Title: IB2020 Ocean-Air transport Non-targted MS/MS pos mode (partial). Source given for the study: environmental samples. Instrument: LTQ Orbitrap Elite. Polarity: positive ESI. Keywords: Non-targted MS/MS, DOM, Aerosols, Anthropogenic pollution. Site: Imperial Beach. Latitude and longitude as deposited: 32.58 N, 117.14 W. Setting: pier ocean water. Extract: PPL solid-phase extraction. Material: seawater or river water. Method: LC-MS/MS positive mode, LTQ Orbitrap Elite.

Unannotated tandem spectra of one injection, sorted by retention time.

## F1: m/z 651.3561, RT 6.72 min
++++ (over 50%): [651.3577]
+ (up to 5%): [463.2468]

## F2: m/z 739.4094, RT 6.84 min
++++ (over 50%): [739.4117]
+ (up to 5%): [114.9539, 141.1032, 141.9902, 266.2256, 327.2965, 350.6960, 358.8692, 381.9214, 407.6989, 471.1969, 509.7080, 551.3031]

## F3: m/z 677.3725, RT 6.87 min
++++ (over 50%): [677.3691]

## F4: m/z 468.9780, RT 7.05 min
++++ (over 50%): [468.9768]
++ (5 to 20%): [169.0128, 174.0672, 175.0749]
+ (up to 5%): [171.1376, 176.0784, 186.0155, 300.9715, 324.0621, 326.9507, 342.0724]

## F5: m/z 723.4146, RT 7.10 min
++++ (over 50%): [723.4114]

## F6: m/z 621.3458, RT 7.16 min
++++ (over 50%): [621.3440]

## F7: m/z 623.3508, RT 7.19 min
++++ (over 50%): [623.3509]
+++ (20 to 50%): [622.3478]

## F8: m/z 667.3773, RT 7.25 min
++++ (over 50%): [666.3729, 667.3759]

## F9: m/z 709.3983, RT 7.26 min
++++ (over 50%): [709.3961]

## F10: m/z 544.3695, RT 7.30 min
++++ (over 50%): [199.1321]
++ (5 to 20%): [213.1476]
+ (up to 5%): [73.0285, 84.8880, 84.9035, 89.0596, 109.1014, 111.8488, 201.9359, 243.1591, 279.2368, 358.4018, 382.6631, 399.7305, 467.1066, 481.4029, 494.2525]

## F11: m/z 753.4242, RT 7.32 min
++++ (over 50%): [753.4223]
+ (up to 5%): [753.5909]

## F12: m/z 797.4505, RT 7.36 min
++++ (over 50%): [797.4487]
